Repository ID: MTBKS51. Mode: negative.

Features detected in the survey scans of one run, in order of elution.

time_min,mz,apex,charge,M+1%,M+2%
16.07,109.935,8.6e0,-,-,-
16.08,979.797,4.8e1,-,-,-
16.08,627.445,3.4e1,-,-,-
16.09,572.445,3.6e1,-,-,-
16.09,952.788,2.4e1,-,-,-
16.09,916.693,2.2e1,-,-,-
16.10,424.383,5.3e1,-,-,-
16.10,479.357,4.2e1,-,-,-
16.10,202.863,1.8e1,-,-,-
16.10,1050.822,1.7e1,-,-,-
16.10,1196.887,1.4e1,-,-,-
16.11,134.899,4.3e1,-,-,-
16.11,453.342,4.1e1,-,-,-
16.11,1049.778,2.5e1,-,-,-
16.11,222.843,2.0e1,-,-,-
16.11,888.689,1.4e1,-,-,-
16.11,522.332,1.0e1,-,-,-
16.12,485.293,4.3e1,-,-,-
16.12,833.517,2.7e1,-,-,-
16.13,926.239,2.7e1,-,-,-
16.14,1147.874,3.0e1,-,-,-
16.14,902.705,2.6e1,-,-,-
16.14,985.804,1.7e1,-,-,-
16.14,197.870,1.6e1,-,-,-
16.14,761.608,1.3e1,-,-,-
16.15,113.929,4.9e1,-,-,-
16.15,424.274,2.0e1,-,-,-
16.15,197.861,1.6e1,-,-,-
16.15,1084.751,1.3e1,-,-,-
16.16,409.285,4.4e1,-,-,-
16.16,283.787,2.2e1,-,-,-
16.16,1065.759,1.4e1,-,-,-
16.17,201.864,4.4e1,-,-,-
16.17,713.193,3.6e1,-,-,-
16.17,806.629,2.9e1,-,-,-
16.17,706.469,2.8e1,-,-,-
16.17,174.873,1.6e1,-,-,-
16.18,452.343,3.7e1,-,-,-
16.18,198.869,3.2e1,-,-,-
16.18,1196.882,1.6e1,-,-,-
16.18,1136.886,2.9e1,-,-,-
16.18,1049.794,2.6e1,-,-,-
16.18,1195.902,1.9e1,-,-,-
16.18,700.541,1.9e1,-,-,-
16.19,216.856,3.3e1,-,-,-
16.19,929.706,1.8e1,-,-,-
16.19,272.797,1.4e1,-,-,-
16.19,523.349,1.3e1,-,-,-
16.19,1051.797,1.0e1,-,-,-
16.21,764.578,2.5e1,-,-,-
16.21,1092.860,2.3e1,-,-,-
16.21,761.541,1.4e1,-,-,-
16.22,805.627,5.3e1,-,-,-
16.22,293.190,2.3e1,-,-,-
16.22,986.782,1.3e1,-,-,-
16.24,951.784,4.9e1,-,-,-
16.24,901.672,2.9e1,-,-,-
16.25,437.347,4.6e1,-,-,-
16.25,707.465,1.8e1,-,-,-
16.25,1002.259,1.2e1,-,-,-
16.26,453.345,3.5e1,-,-,-
16.26,952.800,3.1e1,-,-,-
16.27,669.514,3.8e1,-,-,-
16.27,925.237,3.7e1,-,-,-
16.27,283.790,2.9e1,-,-,-
16.27,293.181,2.5e1,-,-,-
16.27,1108.886,2.1e1,-,-,-
16.27,714.198,2.0e1,-,-,-
16.27,903.701,1.9e1,-,-,-
16.27,142.945,1.3e1,-,-,-
16.28,114.938,3.3e1,-,-,-
16.28,1104.841,1.7e1,-,-,-
16.29,697.499,5.2e1,-,-,-
16.29,1089.838,1.6e1,-,-,-
16.29,197.867,1.1e1,-,-,-
16.30,845.624,3.5e1,-,-,-
16.30,222.846,2.0e1,-,-,-
16.30,763.579,3.3e1,-,-,-
16.30,714.562,2.0e1,-,-,-
16.30,1132.866,1.6e1,-,-,-
16.30,183.861,1.6e1,-,-,-
16.30,692.531,1.0e1,-,-,-
16.31,705.472,6.1e1,-,-,-
16.31,902.705,4.2e1,-,-,-
16.31,1047.795,3.3e1,-,-,-
16.32,453.342,5.9e1,-,-,-
16.32,1107.869,5.5e1,-,-,-
16.32,980.778,3.7e1,1,80,-
16.32,466.350,3.6e1,-,-,-
16.32,899.683,1.8e1,-,-,-
16.33,686.519,5.4e1,-,-,-
16.33,1050.798,2.5e1,-,-,-
16.33,1158.804,1.4e1,-,-,-
16.33,904.688,1.1e1,-,-,-
16.34,773.208,2.4e1,-,-,-
16.35,683.238,4.0e1,-,-,-
16.35,1034.761,2.9e1,-,-,-
16.35,651.258,6.3e1,-,-,-
16.35,665.265,5.3e1,-,-,-
16.35,699.261,4.1e1,-,-,-
16.35,806.629,2.5e1,-,-,-
16.36,703.257,6.2e1,-,-,-
16.36,657.263,5.7e1,-,-,-
16.36,709.203,2.6e1,-,-,-
16.37,1211.577,7.6e1,1,106,53
16.37,812.523,5.5e1,-,-,-
16.37,667.250,4.3e1,-,-,-
16.37,1131.850,1.7e1,-,-,-
16.38,145.930,1.6e1,-,-,-
16.39,485.293,3.8e1,-,-,-
16.39,739.449,3.0e1,-,-,-
16.39,809.500,1.1e1,-,-,-
16.40,1026.500,4.6e1,-,-,-
16.41,763.474,7.6e1,-,-,-
16.41,970.539,6.6e1,-,-,-
16.41,1021.541,6.0e1,-,-,-
16.41,943.533,6.0e1,-,-,-
16.41,628.451,3.5e1,-,-,-
16.41,997.797,1.5e1,-,-,-
16.41,381.294,1.5e1,-,-,-
16.41,655.506,6.7e1,-,-,-
16.41,697.509,4.6e1,-,-,-
16.41,699.527,3.4e1,-,-,-
16.41,968.824,2.5e1,-,-,-
16.41,543.451,2.4e1,-,-,-
16.41,118.930,1.4e1,-,-,-
16.41,123.909,1.3e1,-,-,-
16.42,945.524,3.1e1,-,-,-
16.42,985.802,2.7e1,-,-,-
16.42,691.538,1.5e1,-,-,-
16.43,705.470,6.3e1,-,-,-
16.43,845.622,5.4e1,-,-,-
16.43,817.445,2.8e1,-,-,-
16.43,198.870,1.8e1,-,-,-
16.43,995.808,1.2e1,-,-,-
16.44,705.480,6.5e1,-,-,-
16.44,782.444,2.9e1,-,-,-
16.44,325.188,2.1e1,-,-,-
16.44,832.635,1.8e1,-,-,-
16.45,481.343,4.3e1,-,-,-
16.45,641.452,4.2e1,-,-,-
16.45,102.941,2.4e1,-,-,-
16.46,199.857,7.2e1,-,-,-
16.46,125.931,4.3e1,-,-,-
16.46,952.795,3.9e1,-,-,-
16.46,806.638,3.3e1,-,-,-
16.46,409.277,2.9e1,-,-,-
16.46,714.175,1.2e1,-,-,-
16.47,627.445,3.7e1,-,-,-
16.47,1197.865,2.5e1,-,-,-
16.47,967.815,6.8e1,-,-,-
16.47,686.521,6.6e1,-,-,-
16.47,1226.880,1.7e1,-,-,-
16.47,222.844,1.3e1,-,-,-
16.48,951.794,5.6e1,-,-,-
16.48,1148.878,4.2e1,-,-,-
16.48,1033.776,4.1e1,-,-,-
16.48,642.455,1.5e1,-,-,-
16.49,1121.854,6.5e1,-,-,-
16.49,466.346,3.9e1,-,-,-
16.49,452.344,3.9e1,-,-,-
16.49,817.595,2.3e1,-,-,-
16.49,1163.837,2.1e1,-,-,-
16.49,577.436,1.6e1,-,-,-
16.50,1117.847,3.1e1,-,-,-
16.50,926.245,2.8e1,-,-,-
16.50,1089.845,1.2e1,-,-,-
16.51,915.680,3.6e1,-,-,-
16.51,136.897,1.9e1,-,-,-
16.51,1212.903,1.7e1,-,-,-
16.51,1127.849,1.3e1,-,-,-
16.52,395.264,3.7e1,-,-,-
16.53,806.623,3.5e1,-,-,-
16.53,467.355,2.9e1,-,-,-
16.53,184.869,3.0e1,-,-,-
16.53,1175.841,2.5e1,-,-,-
16.53,889.698,2.3e1,-,-,-
16.53,783.435,2.3e1,-,-,-
16.53,1168.851,2.1e1,-,-,-
16.53,1239.932,1.8e1,-,-,-
16.54,763.590,4.2e1,1,46,-
16.55,1091.843,4.5e1,-,-,-
16.55,134.899,4.1e1,-,-,-
16.55,381.281,2.0e1,-,-,-
16.55,145.929,9.1e0,-,-,-
16.56,293.189,2.9e1,-,-,-
16.56,833.651,1.3e1,-,-,-
16.57,845.613,6.9e1,1,62,-
16.57,1093.872,2.2e1,-,-,-
16.57,1179.880,1.3e1,-,-,-
16.58,1047.793,6.4e1,-,-,-
16.58,485.297,4.1e1,-,-,-
16.58,293.185,4.0e1,-,-,-
16.58,916.664,2.5e1,-,-,-
16.58,715.485,2.1e1,-,-,-
16.58,1013.792,1.7e1,-,-,-
16.58,1186.818,1.4e1,-,-,-
16.59,740.354,5.7e1,-,-,-
16.59,806.634,3.3e1,-,-,-
16.59,713.195,2.4e1,-,-,-
